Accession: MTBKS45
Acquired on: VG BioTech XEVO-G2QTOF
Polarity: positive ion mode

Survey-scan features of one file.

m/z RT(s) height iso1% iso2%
380.333 661 4.2e2 - -
142.099 661 3.6e2 - -
391.284 661 6.1e2 - -
394.355 661 4.8e2 - -
151.096 661 3.6e2 - -
179.065 662 3.5e2 - -
483.400 662 3.5e2 - -
483.408 662 5.0e2 - -
102.092 662 3.0e2 - -
319.281 662 5.0e2 - -
133.078 662 2.8e2 - -
142.096 662 3.3e2 - -
249.205 662 4.8e2 - -
355.285 662 4.3e2 - -
207.157 662 3.7e2 - -
703.527 662 3.5e2 - -
251.190 662 3.3e2 - -
378.333 663 4.2e2 - -
195.125 663 3.5e2 - -
452.385 663 5.6e2 - -
251.183 663 3.3e2 - -
199.180 663 3.2e2 - -
147.931 663 2.8e2 - -
660.497 663 2.7e2 - -
509.403 663 4.0e2 - -
466.409 663 3.1e2 - -
502.375 663 3.0e2 - -
207.160 663 4.4e2 - -
381.242 663 4.2e2 - -
661.415 663 2.7e2 - -
631.403 663 2.7e2 - -
575.414 663 2.9e2 - -
723.474 663 2.8e2 - -
600.418 663 6.0e2 - -
531.380 663 5.0e2 - -
615.423 663 3.7e2 57 -
466.385 663 3.1e2 - -
659.529 663 4.7e2 - -
142.098 663 2.8e2 - -
273.168 664 3.6e2 - -
424.367 664 2.7e2 - -
617.404 664 3.3e2 - -
653.261 664 4.8e2 40 -
510.441 664 3.3e2 - -
415.280 664 3.2e2 - -
179.064 664 2.9e2 - -
459.317 664 4.0e2 - -
547.367 664 5.9e2 - -
452.390 664 4.5e2 - -
207.162 664 3.0e2 - -
195.122 664 2.9e2 - -
619.437 664 2.8e2 - -
532.386 664 2.7e2 - -
635.405 664 4.2e2 - -
130.158 664 3.6e2 - -
103.075 664 3.2e2 - -
182.186 664 2.8e2 - -
219.173 665 6.2e2 - -
111.019 665 4.4e2 - -
591.374 665 3.1e2 - -
251.184 665 2.8e2 - -
439.380 665 5.7e2 - -
503.328 665 5.4e2 - -
103.955 665 2.8e2 - -
196.066 665 2.7e2 - -
528.435 665 3.0e2 - -
487.366 665 5.9e2 - -
444.339 665 3.1e2 - -
459.308 665 5.2e2 36 -
355.286 665 4.1e2 - -
723.462 665 3.7e2 - -
694.189 665 3.5e2 - -
219.181 665 3.3e2 - -
378.332 665 5.2e2 - -
199.181 665 2.9e2 - -
780.262 665 2.7e2 - -
399.307 666 6.4e2 - -
361.238 666 5.9e2 22 -
466.412 666 3.4e2 - -
693.194 666 3.3e2 - -
752.224 666 3.1e2 - -
710.209 666 5.9e2 68 -
466.405 666 3.2e2 - -
703.555 666 3.1e2 - -
415.284 666 4.2e2 - -
747.570 666 3.4e2 - -
796.260 666 3.0e2 - -
484.406 666 2.7e2 - -
636.419 666 2.6e2 - -
378.338 666 4.7e2 - -
591.382 666 4.0e2 - -
465.392 666 4.3e2 - -
459.305 666 4.3e2 - -
187.127 666 3.7e2 - -
509.396 666 2.8e2 - -
619.442 666 4.0e2 - -
406.292 666 2.7e2 - -
621.266 666 2.6e2 - -
527.446 666 3.5e2 - -
439.388 666 4.4e2 - -
591.404 666 3.9e2 - -
619.435 667 2.7e2 - -
354.288 667 5.4e2 - -
229.142 667 3.3e2 - -
575.411 667 4.4e2 - -
394.351 667 5.1e2 - -
616.475 667 2.6e2 - -
466.381 667 2.8e2 - -
415.278 667 4.2e2 41 -
158.096 667 2.9e2 - -
103.955 667 2.8e2 - -
102.093 667 2.7e2 - -
510.440 668 3.6e2 17 -
548.358 668 3.4e2 - -
531.384 668 5.0e2 38 -
354.284 668 4.6e2 - -
635.407 668 5.9e2 - -
531.390 668 3.9e2 49 -
621.270 668 2.9e2 - -
616.412 668 2.8e2 - -
439.376 668 3.1e2 - -
378.325 668 2.9e2 - -
217.101 668 2.7e2 - -
746.555 668 3.9e2 - -
663.468 668 3.4e2 - -
548.366 668 3.1e2 - -
591.378 669 5.5e2 - -
352.320 669 4.2e2 - -
102.092 669 2.9e2 - -
271.189 669 5.2e2 - -
723.467 669 4.6e2 - -
703.546 669 3.9e2 - -
504.338 669 3.7e2 - -
767.495 669 3.3e2 - -
229.140 669 3.1e2 - -
615.478 669 3.6e2 44 -
328.268 669 2.9e2 - -
400.313 669 2.9e2 - -
354.289 669 3.4e2 - -
527.431 669 5.4e2 - -
215.126 669 3.4e2 - -
394.348 669 5.0e2 - -
338.340 669 3.2e2 - -
273.167 670 6.4e2 - -
371.253 670 3.2e2 - -
333.297 670 3.9e2 - -
659.510 670 3.7e2 - -
547.377 670 2.8e2 - -
187.125 670 3.8e2 - -
375.215 670 4.4e2 - -
130.159 670 3.3e2 - -
102.126 670 3.0e2 - -
271.191 670 5.8e2 - -
503.343 670 5.4e2 - -
229.142 670 3.8e2 - -
487.364 670 4.2e2 - -
723.450 670 2.7e2 - -
1240.536 671 4.5e2 - -
287.168 671 2.7e2 - -
653.261 671 5.2e2 - -
658.511 671 4.9e2 - -
1279.493 671 4.4e2 - -
571.456 671 4.2e2 - -
354.283 671 3.3e2 - -
1280.478 671 3.0e2 57 -
615.411 671 3.4e2 - -
487.359 672 6.4e2 - -
665.260 672 5.2e2 - -
669.259 672 3.5e2 - -
249.212 672 2.9e2 - -
1280.518 672 2.9e2 - -
767.493 672 2.9e2 - -
794.246 672 2.7e2 - -
422.356 672 3.3e2 - -
215.127 672 3.1e2 - -
653.250 672 3.3e2 - -
637.263 672 3.3e2 - -
421.361 672 3.0e2 - -
207.160 672 2.8e2 - -
280.095 672 2.8e2 - -
391.281 672 2.7e2 - -
174.126 672 4.2e2 - -
527.432 673 3.8e2 - -
444.340 673 2.9e2 - -
669.302 673 2.8e2 - -
504.339 673 3.7e2 - -
355.282 673 3.7e2 - -
659.239 673 5.8e2 - -
483.409 673 3.2e2 - -
421.353 673 3.4e2 - -
271.194 673 6.1e2 - -
195.123 673 2.9e2 - -
242.286 673 2.9e2 - -
245.114 673 2.8e2 - -
333.299 673 2.7e2 - -
438.373 673 3.7e2 - -
548.368 673 3.0e2 - -
614.472 673 4.4e2 - -
643.251 673 2.7e2 - -
371.255 673 4.7e2 - -
